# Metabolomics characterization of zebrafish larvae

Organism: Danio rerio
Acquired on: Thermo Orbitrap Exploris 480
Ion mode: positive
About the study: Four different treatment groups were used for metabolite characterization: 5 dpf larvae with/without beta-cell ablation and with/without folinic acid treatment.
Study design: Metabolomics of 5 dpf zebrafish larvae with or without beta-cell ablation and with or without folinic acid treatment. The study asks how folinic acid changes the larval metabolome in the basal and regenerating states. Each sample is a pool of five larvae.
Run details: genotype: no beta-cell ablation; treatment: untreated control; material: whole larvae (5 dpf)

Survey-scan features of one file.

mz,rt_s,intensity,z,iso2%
600.468,151,1.0e5,-,-
278.160,151,9.9e4,-,-
115.075,151,9.5e4,-,-
390.249,151,8.4e4,-,-
151.033,152,4.6e5,-,-
834.600,152,3.7e5,1,29
455.051,152,2.0e5,-,-
343.259,152,2.0e5,-,-
223.133,152,2.0e5,-,-
301.165,152,1.9e5,-,-
185.038,152,1.7e5,-,-
512.416,152,1.1e5,-,-
790.671,152,1.0e5,-,-
121.076,152,9.5e4,-,-
331.129,152,9.3e4,-,-
482.405,152,9.3e4,-,-
262.165,152,9.0e4,-,-
173.117,152,8.7e4,-,-
386.168,152,8.0e4,-,-
820.586,152,8.0e4,-,-
169.086,152,2.3e5,-,-
251.139,152,2.2e5,-,-
155.106,152,1.8e5,-,-
750.537,152,1.3e5,-,-
135.055,152,1.1e5,-,-
292.176,152,1.1e5,-,-
340.233,152,1.0e5,-,-
87.736,152,9.3e4,-,-
109.101,152,8.2e4,-,-
662.484,152,8.1e4,-,-
261.124,152,7.8e4,-,-
561.536,152,7.5e4,-,-
87.625,153,3.0e5,-,-
100.063,153,1.1e5,-,-
817.650,153,9.8e4,-,-
388.234,153,7.5e4,-,-
326.254,154,6.2e5,1,-
358.089,154,5.1e5,1,-
780.553,154,3.2e5,1,-
789.663,154,1.6e5,-,-
350.327,154,1.6e5,-,-
304.175,154,1.3e5,-,-
210.103,154,1.3e5,-,-
371.004,154,1.2e5,-,-
324.993,154,1.2e5,-,-
438.379,154,1.1e5,-,-
896.630,154,1.0e5,-,-
212.118,154,1.0e5,-,-
276.126,154,9.8e4,-,-
526.432,154,9.5e4,-,-
390.313,154,9.3e4,-,-
394.352,154,9.1e4,-,-
794.565,154,8.9e4,-,-
706.510,154,8.8e4,-,-
812.617,154,7.8e4,-,-
676.500,154,7.7e4,-,-
644.495,154,7.6e4,-,-
257.138,154,7.4e4,-,-
779.572,154,7.4e4,-,-
255.997,154,7.6e5,-,-
786.601,154,5.4e5,1,-
857.517,154,4.5e5,1,-
649.519,154,3.3e5,1,-
774.601,154,3.2e5,1,-
345.220,154,2.9e5,-,-
183.102,154,2.1e5,-,-
788.655,154,1.9e5,-,-
784.585,154,1.8e5,1,-
228.079,154,1.6e5,-,-
792.551,154,1.5e5,1,-
202.180,154,1.4e5,-,-
113.096,154,1.4e5,-,-
599.624,154,1.3e5,-,-
746.606,154,1.2e5,-,-
802.630,154,8.5e4,-,-
594.329,154,7.7e4,-,-
257.222,155,5.3e5,1,-
822.528,155,4.7e5,1,-
258.206,155,1.6e5,-,-
611.504,155,1.3e5,-,-
568.313,155,1.2e5,-,-
204.105,155,1.1e5,-,-
537.535,155,1.0e5,-,-
749.532,155,8.6e4,-,-
371.101,156,7.2e5,1,20
876.558,156,6.8e5,-,-
758.570,156,6.2e5,1,-
256.264,156,4.5e5,1,-
257.995,156,3.7e5,-,-
888.560,156,2.9e5,1,-
240.196,156,2.5e5,-,-
355.070,156,2.1e5,-,-
265.253,156,1.8e5,-,-
325.249,156,1.4e5,-,-
84.510,156,1.3e5,-,-
557.174,156,1.1e5,-,-
212.201,156,9.6e4,-,-
188.082,156,6.7e5,1,-
272.132,156,5.2e5,1,-
732.554,156,2.6e5,1,-
746.569,156,1.9e5,1,-
748.585,156,1.4e5,1,-
860.539,156,1.2e5,-,-
583.255,157,5.0e5,1,-
736.577,157,2.9e5,-,-
566.335,157,2.8e5,-,-
137.071,158,7.5e5,-,-
158.117,158,2.3e5,-,-
720.556,158,1.5e5,1,-
581.239,158,1.2e5,-,-
100.287,158,1.1e5,-,-
354.337,159,7.0e5,1,-
556.175,159,3.1e5,-,-
877.563,159,2.9e5,-,-
336.326,159,2.8e5,-,-
859.531,159,1.9e5,-,-
266.106,159,1.3e5,-,-
156.077,159,1.1e5,-,-
546.329,159,1.1e5,-,-
270.206,159,1.1e5,-,-
311.233,159,1.0e5,-,-
271.119,159,1.0e5,-,-
276.180,159,9.1e4,-,-
81.620,159,8.1e4,-,-
737.579,159,7.9e4,-,-
200.128,159,7.9e4,-,-
243.207,160,7.5e5,1,-
346.332,160,3.9e5,1,-
387.079,160,3.8e5,-,-
599.503,160,3.0e5,1,-
285.221,160,2.7e5,1,-
211.133,160,2.1e5,-,-
211.169,160,2.0e5,-,-
188.165,160,1.6e5,-,-
295.212,160,1.0e5,-,-
336.253,160,1.0e5,-,-
270.279,160,7.7e4,-,-
343.205,160,7.6e4,-,-
82.053,160,6.7e5,-,-
706.541,160,1.6e5,1,-
416.254,160,9.2e4,-,-
128.045,161,7.4e5,-,-
279.170,161,2.2e5,-,-
356.265,161,2.1e5,-,-
92.950,161,2.1e5,-,-
193.159,161,1.7e5,-,-
300.117,161,1.7e5,-,-
175.148,161,1.5e5,-,-
100.287,161,1.4e5,-,-
208.170,161,1.2e5,-,-
341.153,161,1.2e5,-,-
391.342,161,1.1e5,-,-
144.138,161,1.1e5,-,-
298.186,161,1.0e5,-,-
400.291,161,9.9e4,-,-
776.612,161,7.6e4,-,-
248.149,161,7.5e4,-,-
95.086,161,7.4e4,-,-
364.342,162,7.1e5,1,-
327.098,162,7.0e5,1,-
169.043,162,6.9e5,-,-
198.185,162,6.4e5,-,-
87.625,162,4.2e5,-,-
766.562,162,4.1e5,1,13
347.316,162,3.7e5,1,-
180.174,162,3.4e5,-,-
806.694,162,3.4e5,-,-
408.369,162,3.3e5,1,-
878.574,162,3.2e5,1,-
577.519,162,3.1e5,-,-
388.227,162,2.7e5,-,-
862.632,162,2.5e5,-,-
284.170,162,2.1e5,-,-
578.523,162,2.1e5,-,-
862.560,162,2.1e5,1,-
852.559,162,1.8e5,1,-
614.644,162,1.8e5,-,-
209.154,162,1.8e5,-,-
87.736,162,1.8e5,-,-
450.270,162,1.7e5,-,-
804.687,162,1.6e5,-,-
575.504,162,1.6e5,1,-
240.144,162,1.6e5,-,-
210.185,162,1.6e5,-,-
266.173,162,1.5e5,-,-
452.395,162,1.5e5,-,-
302.132,162,1.5e5,-,-
163.148,162,1.5e5,-,-
496.421,162,1.5e5,-,-
800.617,162,1.5e5,1,-
191.081,162,1.3e5,-,-
352.091,162,1.3e5,-,-
889.652,162,1.3e5,1,-
285.199,162,1.1e5,-,-
540.199,162,1.0e5,-,-
479.345,162,1.0e5,-,-
334.310,162,9.9e4,-,-
245.175,162,9.8e4,-,-
320.316,162,9.6e4,-,-
195.123,162,9.5e4,-,-
223.118,162,8.9e4,-,-
663.454,162,8.9e4,-,-
380.191,162,8.9e4,-,-
241.180,162,8.6e4,-,-
612.637,162,8.5e4,-,-
554.238,162,8.4e4,-,-
133.076,162,8.0e4,-,-
227.164,162,8.0e4,-,-
222.052,162,7.5e4,-,-
329.189,162,2.9e5,-,-
601.519,162,1.3e5,1,-
890.573,162,1.1e5,-,-
328.197,162,9.8e4,-,-
861.547,162,9.6e4,-,-
235.133,162,9.1e4,-,-
338.163,162,8.7e4,-,-
319.140,163,3.7e5,1,-
386.117,163,3.3e5,1,-
92.950,163,2.6e5,-,-
805.691,163,2.1e5,-,-
314.179,163,1.7e5,1,-
613.640,163,1.4e5,-,-
303.289,163,1.1e5,-,-
344.073,163,9.2e4,-,-
864.644,163,8.8e4,-,-
824.539,163,8.8e4,-,-
682.541,163,8.6e4,-,-
478.310,164,2.6e5,1,-
792.577,164,1.4e5,-,-
330.192,164,1.2e5,-,-
93.062,164,1.2e5,-,-
526.244,164,1.1e5,1,-
237.170,164,8.4e4,-,-
503.207,164,1.1e5,-,-
436.254,164,8.7e4,-,-
117.102,164,7.4e4,-,-
229.191,165,4.4e5,1,-
186.112,165,1.9e5,-,-
246.170,165,9.2e4,-,-
214.180,166,7.8e5,1,-
193.143,166,5.3e5,1,-
651.535,166,5.1e5,1,-
277.165,166,3.3e5,-,-
210.170,166,1.9e5,-,-
218.139,166,1.3e5,-,-
796.512,166,1.1e5,-,-
303.180,166,1.1e5,-,-
256.191,166,9.0e4,-,-
297.036,166,8.7e4,-,-
808.545,166,7.8e4,-,-
793.580,166,7.4e4,-,-
862.520,167,7.5e5,1,24
750.471,167,4.6e5,1,-
294.191,167,3.4e5,-,-
215.128,167,3.1e5,-,-
472.280,167,1.9e5,1,-
724.455,167,1.8e5,-,-
174.149,167,1.7e5,-,-
338.217,167,1.5e5,-,-
307.071,167,1.5e5,-,-
294.155,167,1.5e5,-,-
184.170,167,1.2e5,-,-
281.196,167,1.1e5,-,-
166.159,167,1.0e5,-,-
596.127,167,9.3e4,-,-
313.086,167,8.1e4,-,-
83.060,167,8.6e4,-,-
159.113,168,4.1e5,-,-
260.149,168,2.3e5,-,-
342.249,168,1.9e5,-,-
850.518,168,1.7e5,1,-
722.439,168,1.6e5,1,-
556.254,168,1.6e5,1,-
219.113,168,1.5e5,-,-
552.293,168,1.5e5,-,-
463.129,168,1.4e5,-,-
448.190,168,1.3e5,-,-
348.126,168,1.2e5,-,-
305.153,168,1.2e5,-,-
565.139,168,1.1e5,-,-
243.123,168,1.0e5,-,-
708.424,168,8.6e4,-,-
492.326,168,7.3e4,-,-
302.171,169,5.5e5,-,-
366.202,169,3.7e5,1,-
309.052,169,3.4e5,-,-
222.070,169,2.4e5,-,-
820.476,169,2.0e5,-,-
225.112,169,1.6e5,-,-
247.111,169,1.5e5,-,-
208.133,169,1.3e5,-,-
386.276,169,1.2e5,-,-
756.480,169,1.1e5,-,-
189.123,169,1.1e5,-,-
245.059,169,1.1e5,-,-
428.312,169,1.0e5,-,-
176.070,169,9.1e4,-,-
190.090,169,7.9e4,-,-
148.039,169,7.3e4,-,-
108.056,169,4.4e5,-,-
876.538,169,3.9e5,1,-
296.170,169,1.3e5,-,-
280.175,169,1.2e5,-,-
259.202,169,9.8e4,-,-
447.182,169,8.6e4,-,-
281.085,169,8.4e4,-,-
314.244,170,4.3e5,-,-
315.173,170,2.8e5,1,-
752.486,170,2.6e5,1,-
245.138,170,2.5e5,-,-
536.253,170,2.5e5,-,-
239.103,170,2.3e5,-,-
547.194,170,2.3e5,-,-
801.684,170,2.3e5,1,-
205.159,170,1.8e5,-,-
814.523,170,1.7e5,1,-
780.482,170,1.5e5,-,-
204.123,170,1.4e5,-,-
726.470,170,1.2e5,-,-
272.259,170,1.2e5,-,-
841.716,170,1.1e5,-,-
313.075,170,1.1e5,-,-
263.149,170,1.0e5,-,-
356.132,170,9.1e4,-,-
834.490,170,8.9e4,-,-
430.301,170,8.5e4,-,-
254.160,170,7.7e4,-,-
257.092,171,8.1e5,-,-
215.175,171,7.9e5,-,-
378.358,171,7.7e5,1,-
314.132,171,6.8e5,1,28
422.384,171,6.2e5,1,-
361.331,171,6.2e5,1,-
759.638,171,3.2e5,1,-
170.154,171,3.0e5,-,-
298.101,171,3.0e5,-,-
200.165,171,2.4e5,-,-
209.138,171,2.2e5,-,-
287.196,171,2.1e5,-,-
324.138,171,2.1e5,-,-
716.449,171,2.1e5,-,-
313.148,171,2.0e5,-,-
268.089,171,2.0e5,-,-
172.097,171,1.9e5,-,-
316.112,171,1.8e5,-,-
674.439,171,1.7e5,1,-
288.219,171,1.7e5,-,-
708.482,171,1.7e5,-,-
333.173,171,1.5e5,-,-
734.499,171,1.4e5,-,-
476.149,171,1.3e5,1,-
201.112,171,1.3e5,-,-
702.471,171,1.2e5,-,-
510.437,171,1.2e5,-,-
811.669,171,1.2e5,-,-
648.424,171,1.1e5,-,-
207.102,171,1.0e5,-,-
226.165,171,1.0e5,-,-
297.080,171,8.6e4,-,-
604.539,171,8.4e4,-,-
785.654,171,8.4e4,-,-
596.335,171,7.6e5,1,-
146.980,171,4.5e5,-,-
286.102,171,3.1e5,-,-
636.423,171,3.1e5,-,-
270.191,171,2.9e5,-,-
358.140,171,2.8e5,-,-
741.591,171,2.6e5,1,-
731.607,171,2.6e5,-,-
466.410,171,2.4e5,1,-
610.350,171,2.1e5,-,-
580.148,171,2.1e5,-,-
258.170,171,2.0e5,-,-
676.455,171,1.7e5,-,-
253.164,171,1.5e5,-,-
862.563,171,1.4e5,1,-
314.218,171,1.4e5,-,-
361.107,171,1.3e5,-,-
358.111,171,1.0e5,-,-
694.466,171,1.0e5,-,-
436.399,171,1.0e5,-,-
459.146,171,8.0e4,-,-
114.091,172,7.4e5,-,-
160.133,172,5.0e5,-,-
377.157,172,4.3e5,-,-
500.374,172,2.9e5,-,-
622.408,172,2.0e5,-,-
405.357,172,1.7e5,-,-
269.071,172,1.6e5,-,-
243.099,172,1.6e5,-,-
223.154,172,1.4e5,-,-
402.270,172,9.4e4,-,-
474.357,173,7.0e5,1,-
360.032,173,6.8e5,3,-
433.167,173,6.1e5,-,-
377.059,173,5.7e5,-,-
278.088,173,4.9e5,-,-
434.174,173,4.6e5,-,-
179.078,173,2.6e5,-,-
533.325,173,2.6e5,-,-
